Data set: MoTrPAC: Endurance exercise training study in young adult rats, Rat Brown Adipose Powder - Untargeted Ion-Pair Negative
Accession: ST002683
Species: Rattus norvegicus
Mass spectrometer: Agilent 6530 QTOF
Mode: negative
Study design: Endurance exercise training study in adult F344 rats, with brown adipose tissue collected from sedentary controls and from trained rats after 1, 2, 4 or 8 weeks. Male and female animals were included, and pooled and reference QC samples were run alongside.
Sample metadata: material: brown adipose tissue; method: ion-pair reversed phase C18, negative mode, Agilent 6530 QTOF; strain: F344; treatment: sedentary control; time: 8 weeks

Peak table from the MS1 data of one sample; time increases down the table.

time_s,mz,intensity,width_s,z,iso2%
1022,1029.874,5.1e3,10,1,43
1022,535.222,4.5e3,8,-,-
1022,977.774,4.0e3,6,-,-
1022,1067.834,3.7e3,7,1,-
1022,885.616,3.2e3,14,-,-
1022,383.188,2.8e3,7,-,-
1022,1070.809,2.7e3,8,-,-
1022,1040.825,2.6e3,8,1,-
1025,956.638,5.9e3,23,-,-
1025,801.611,2.5e3,16,-,-
1026,822.611,6.7e3,26,1,39
1026,704.571,5.2e3,12,-,-
1026,942.588,4.7e3,16,-,-
1026,944.582,2.3e3,16,-,-
1026,352.245,2.3e3,32,-,-
1027,880.634,6.7e3,23,-,-
1027,807.624,5.4e3,21,-,-
1027,728.595,5.1e3,31,-,-
1027,572.314,3.9e3,6,1,-
1027,958.633,3.8e3,19,1,-
1027,1102.451,2.8e3,32,-,-
1030,819.636,1.0e4,7,1,-
1030,1020.596,6.0e3,4,-,-
1030,836.631,2.5e3,5,-,-
1033,580.364,4.6e3,5,-,-
1033,410.315,4.0e3,5,-,-
1034,409.312,8.5e3,5,-,-
1034,1030.466,4.3e3,6,-,-
1034,544.280,3.7e3,14,-,-
1034,796.520,2.5e3,4,1,-
1035,945.490,8.4e3,6,1,-
1035,1115.446,3.2e3,6,1,-
1035,805.567,2.4e3,8,-,-
1035,781.545,2.3e3,15,-,-
1036,446.332,1.4e4,7,1,-
1036,492.345,4.4e3,7,1,-
1037,590.447,1.2e4,6,1,11
1037,373.312,6.8e3,6,1,-
1037,548.268,2.7e3,6,-,-
1037,706.379,2.4e3,7,-,-
1037,842.581,2.4e3,9,-,-
1038,684.397,8.8e3,7,1,-
1038,621.402,6.9e3,6,1,19
1040,477.306,6.2e3,7,1,-
1040,651.382,5.9e3,6,1,-
1040,340.208,2.5e3,19,-,-
1041,557.323,3.1e3,7,-,-
1043,757.522,2.8e3,19,-,-
1043,965.911,2.7e3,8,1,-
1044,379.283,3.2e3,6,-,-
1044,632.396,2.7e3,7,-,-
1045,839.488,5.0e3,6,1,-
1045,382.257,3.5e3,7,-,-
1045,640.480,3.0e3,6,1,-
